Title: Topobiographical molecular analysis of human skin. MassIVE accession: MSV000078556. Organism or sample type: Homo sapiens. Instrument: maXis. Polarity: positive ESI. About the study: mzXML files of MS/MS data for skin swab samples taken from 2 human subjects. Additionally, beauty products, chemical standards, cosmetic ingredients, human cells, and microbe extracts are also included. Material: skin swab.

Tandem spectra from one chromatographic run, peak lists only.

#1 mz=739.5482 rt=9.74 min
m/z,Intensität (%)
117.088,4
173.151,11
714.043,5
728.056,3
728.551,4
729.050,3
735.491,6
735.990,8
736.382,3
736.492,10
736.563,92
736.985,6
737.066,100
737.567,47
739.542,53

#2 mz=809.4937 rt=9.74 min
m/z,Intensität (%)
115.111,10
117.090,7
147.101,6
313.200,7
435.290,7
602.431,6
614.491,6
617.283,8
721.795,7
725.020,16
725.523,26
726.036,11
726.531,11
726.761,6
727.509,97
728.007,100
728.453,6
728.511,52
729.005,20
764.027,7
806.558,16
807.112,8

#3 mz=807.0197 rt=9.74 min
m/z,Intensität (%)
117.095,7
129.987,7
184.125,6
435.095,7
722.613,7
723.041,13
724.068,9
724.806,8
725.027,25
725.533,18
726.034,15
727.501,70
728.007,100
728.154,11
728.505,47
729.008,9
735.491,8
792.977,6
795.557,9
804.085,20
804.566,14
805.020,7

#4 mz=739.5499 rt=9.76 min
m/z,Intensität (%)
117.090,5
173.152,10
174.157,4
735.496,5
735.996,12
736.492,17
736.567,83
737.001,5
737.069,100
737.569,59
739.543,45

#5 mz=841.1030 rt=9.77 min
m/z,Intensität (%)
115.111,9
117.091,8
173.152,13
174.154,3
231.193,7
233.172,4
289.238,3
727.508,4
830.114,4
838.636,63
839.138,100
841.115,50

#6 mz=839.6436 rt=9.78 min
m/z,Intensität (%)
115.112,32
117.089,20
173.154,25
174.153,13
175.136,14
185.139,6
203.154,6
231.192,6
233.170,12
289.233,10
291.216,11
313.223,7
429.285,8
727.509,12
728.006,11
728.511,9
738.506,8
808.294,7
830.121,9
831.134,8
836.746,6
839.642,100

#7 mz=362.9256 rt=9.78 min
m/z,Intensität (%)
105.032,39
107.964,75
145.024,30
158.964,42
163.075,100
164.075,61
195.122,28
226.945,48

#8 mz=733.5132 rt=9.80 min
m/z,Intensität (%)
115.076,19
115.113,25
117.090,18
157.126,13
173.153,64
175.132,17
184.893,14
231.192,35
233.174,16
251.168,18
269.719,21
289.238,31
310.702,14
367.249,23
405.314,14
430.924,16
561.334,18
714.093,16
728.541,16
730.032,17
730.532,16
733.511,100

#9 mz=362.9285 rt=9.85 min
m/z,Intensität (%)
105.035,36
123.937,40
158.964,52
159.012,33
163.077,100
164.076,22
199.959,30
226.953,57

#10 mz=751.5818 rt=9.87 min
m/z,Intensität (%)
115.073,8
174.156,10
181.028,10
243.936,11
260.932,8
275.888,10
324.859,10
327.759,10
405.322,8
486.175,8
498.869,8
525.837,10
540.430,8
581.902,8
635.387,8
731.687,10
735.554,8
743.052,15
744.062,9
744.608,12
748.579,9
751.572,100
